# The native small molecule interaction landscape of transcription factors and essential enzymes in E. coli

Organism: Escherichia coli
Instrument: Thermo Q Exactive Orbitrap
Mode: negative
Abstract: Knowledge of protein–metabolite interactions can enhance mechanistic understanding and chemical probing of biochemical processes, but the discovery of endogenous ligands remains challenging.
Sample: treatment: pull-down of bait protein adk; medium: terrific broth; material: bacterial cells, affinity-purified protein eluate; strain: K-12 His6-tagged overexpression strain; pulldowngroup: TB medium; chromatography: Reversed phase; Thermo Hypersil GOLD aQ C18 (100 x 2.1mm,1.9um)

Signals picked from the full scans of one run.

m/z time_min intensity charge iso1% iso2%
197.902 2.10 1.3e4 - - -
178.933 2.12 8.9e4 - - -
116.958 2.14 4.3e4 - - -
456.834 2.14 3.9e4 - - -
840.698 2.14 2.9e4 - - -
325.293 2.14 2.7e4 - - -
272.900 2.14 1.7e4 - - -
312.893 2.14 1.4e4 - - -
216.903 2.14 1.3e4 - - -
200.941 2.16 2.2e4 - - -
562.798 2.18 2.7e4 - - -
734.734 2.18 2.3e4 - - -
668.762 2.18 1.5e4 - - -
378.865 2.18 1.4e4 - - -
386.845 2.20 1.8e4 - - -
125.899 2.20 1.5e4 - - -
265.144 2.20 1.1e4 - - -
107.049 2.23 1.2e4 - - -
221.118 2.23 1.1e4 - - -
214.188 2.23 1.0e4 - - -
160.948 2.25 1.6e4 - - -
206.928 2.25 1.4e4 - - -
159.083 2.25 1.3e4 - - -
162.076 2.27 2.5e4 - - -
298.247 2.29 1.2e4 - - -
180.066 2.29 1.1e4 - - -
119.049 2.29 1.0e4 - - -
186.157 2.29 1.0e4 - - -
522.806 2.31 3.5e4 - - -
192.925 2.31 2.2e4 - - -
321.870 2.31 1.7e4 - - -
186.040 2.31 1.1e4 - - -
270.812 2.33 6.9e4 - - -
225.076 2.33 1.4e4 - - -
251.128 2.37 1.4e4 - - -
134.023 2.37 1.2e4 - - -
355.340 2.40 1.4e4 - - -
208.934 2.40 1.3e4 - - -
281.139 2.40 1.1e4 - - -
458.827 2.40 1.0e4 - - -
346.852 2.42 2.1e4 - - -
130.925 2.42 2.0e4 - - -
134.045 2.44 1.7e4 - - -
191.070 2.44 1.0e4 - - -
215.905 2.46 3.5e4 - - -
297.134 2.46 1.3e4 - - -
121.069 2.46 1.2e4 - - -
255.087 2.46 1.1e4 - - -
200.894 2.48 2.2e4 - - -
179.091 2.48 1.5e4 - - -
216.087 2.48 1.4e4 - - -
664.745 2.48 1.1e4 - - -
156.951 2.48 1.1e4 - - -
452.816 2.50 1.9e4 - - -
197.902 2.50 1.3e4 - - -
178.071 2.52 4.5e4 - - -
134.060 2.52 1.2e4 - - -
107.016 2.55 1.1e4 - - -
109.941 2.55 1.1e4 - - -
147.044 2.57 9.6e3 - - -
224.077 2.59 3.1e4 - - -
118.050 2.59 2.9e4 - - -
257.239 2.59 2.3e4 - - -
125.899 2.61 2.1e4 - - -
193.923 2.61 1.6e4 - - -
285.271 2.61 1.3e4 - - -
209.154 2.61 1.3e4 - - -
168.029 2.61 1.2e4 - - -
558.780 2.63 1.4e4 - - -
1281.975 2.63 1.3e4 - - -
150.063 2.65 1.7e4 - - -
200.136 2.65 9.9e3 - - -
244.985 2.67 1.3e4 - - -
134.922 2.70 1.1e4 - - -
320.872 2.72 1.4e4 - - -
168.910 2.72 1.2e4 - - -
297.959 2.74 1.4e4 - - -
191.070 2.74 1.1e4 - - -
193.107 2.76 1.1e4 - - -
116.042 2.78 1.7e4 - - -
492.809 2.78 1.5e4 - - -
269.176 2.78 1.4e4 - - -
153.966 2.78 1.3e4 - - -
107.049 2.78 1.3e4 - - -
144.990 2.78 1.2e4 - - -
193.050 2.78 1.0e4 - - -
149.079 2.80 1.2e4 - - -
149.096 2.82 1.2e4 - - -
242.212 2.82 1.2e4 - - -
132.065 2.85 1.6e4 - - -
311.222 2.87 1.0e4 - - -
114.055 2.91 3.4e4 - - -
137.096 2.91 1.7e4 - - -
179.107 2.93 1.3e4 - - -
239.201 2.93 1.2e4 - - -
158.992 2.97 1.4e4 - - -
152.985 2.97 1.3e4 - - -
269.176 2.97 1.2e4 - - -
144.054 2.97 1.1e4 - - -
300.018 2.99 1.8e4 - - -
215.009 2.99 1.4e4 - - -
186.157 2.99 1.2e4 - - -
281.139 3.04 1.0e4 - - -
250.144 3.06 1.6e4 - - -
132.065 3.06 1.3e4 - - -
221.118 3.06 1.1e4 - - -
251.128 3.06 1.0e4 - - -
167.107 3.08 1.5e4 - - -
214.188 3.08 1.1e4 - - -
196.024 3.10 1.3e4 - - -
179.107 3.10 1.2e4 - - -
132.995 3.12 1.3e4 - - -
157.013 3.14 1.4e4 - - -
147.044 3.14 1.2e4 - - -
297.959 3.14 1.0e4 - - -
286.002 3.17 1.6e4 - - -
212.092 3.17 1.6e4 - - -
204.087 3.17 1.6e4 - - -
193.050 3.17 1.3e4 - - -
215.111 3.19 5.0e4 - - -
247.170 3.19 3.0e4 - - -
231.175 3.19 2.7e4 - - -
269.077 3.21 3.0e4 - - -
240.124 3.21 1.9e4 - - -
245.066 3.21 1.4e4 - - -
161.063 3.21 1.2e4 - - -
144.990 3.21 1.1e4 - - -
234.932 3.23 1.3e4 - - -
311.223 3.23 1.2e4 - - -
125.899 3.25 6.3e4 - - -
153.018 3.25 2.5e4 - - -
211.170 3.25 1.7e4 - - -
146.081 3.27 3.4e4 - - -
144.054 3.27 1.5e4 - - -
314.033 3.27 1.4e4 - - -
189.127 3.29 1.6e4 - - -
161.117 3.29 1.3e4 - - -
436.845 3.32 1.5e4 - - -
237.087 3.32 1.4e4 - - -
150.956 3.34 1.9e4 - - -
242.103 3.34 1.9e4 - - -
212.092 3.34 1.7e4 - - -
227.986 3.34 1.6e4 - - -
192.066 3.34 1.5e4 - - -
209.154 3.34 1.2e4 - - -
180.066 3.36 2.3e4 - - -
258.134 3.36 1.4e4 - - -
249.097 3.38 1.4e4 - - -
239.201 3.38 1.2e4 - - -
132.065 3.38 1.2e4 - - -
269.176 3.38 1.2e4 - - -
251.129 3.40 1.4e4 - - -
199.006 3.40 1.4e4 - - -
169.069 3.40 1.4e4 - - -
226.108 3.42 1.5e4 - - -
297.134 3.42 1.5e4 - - -
350.839 3.42 1.4e4 - - -
247.118 3.42 1.2e4 - - -
230.103 3.44 5.5e4 - - -
188.092 3.44 2.7e4 - - -
204.087 3.44 1.3e4 - - -
235.118 3.46 2.1e4 - - -
127.094 3.46 1.8e4 - - -
222.040 3.46 1.6e4 - - -
215.009 3.46 1.6e4 - - -
271.228 3.49 1.7e4 - - -
245.139 3.49 1.4e4 - - -
137.096 3.49 1.4e4 - - -
256.119 3.49 1.3e4 - - -
193.035 3.49 1.2e4 - - -
152.107 3.51 2.5e4 - - -
355.340 3.51 1.5e4 - - -
191.070 3.51 1.3e4 - - -
309.170 3.51 1.2e4 - - -
117.045 3.53 1.3e4 - - -
127.050 3.53 1.1e4 - - -
201.149 3.55 1.6e4 - - -
193.050 3.55 1.1e4 - - -
256.082 3.57 2.4e4 - - -
231.123 3.57 1.4e4 - - -
1281.975 3.57 1.1e4 - - -
149.096 3.59 1.4e4 - - -
186.084 3.61 1.4e4 - - -
161.063 3.61 1.3e4 - - -
128.070 3.64 2.2e4 - - -
133.065 3.64 1.7e4 - - -
224.092 3.64 1.6e4 - - -
291.145 3.66 6.8e4 - - -
182.045 3.68 3.7e4 - - -
125.899 3.70 1.1e5 - - -
328.049 3.70 2.6e4 - - -
118.903 3.70 2.5e4 - - -
116.906 3.70 2.4e4 - - -
303.144 3.70 2.4e4 - - -
226.071 3.70 2.3e4 - - -
319.139 3.70 2.2e4 - - -
270.135 3.70 2.2e4 - - -
305.124 3.70 2.1e4 - - -
259.082 3.70 1.9e4 - - -
162.981 3.70 1.8e4 - - -
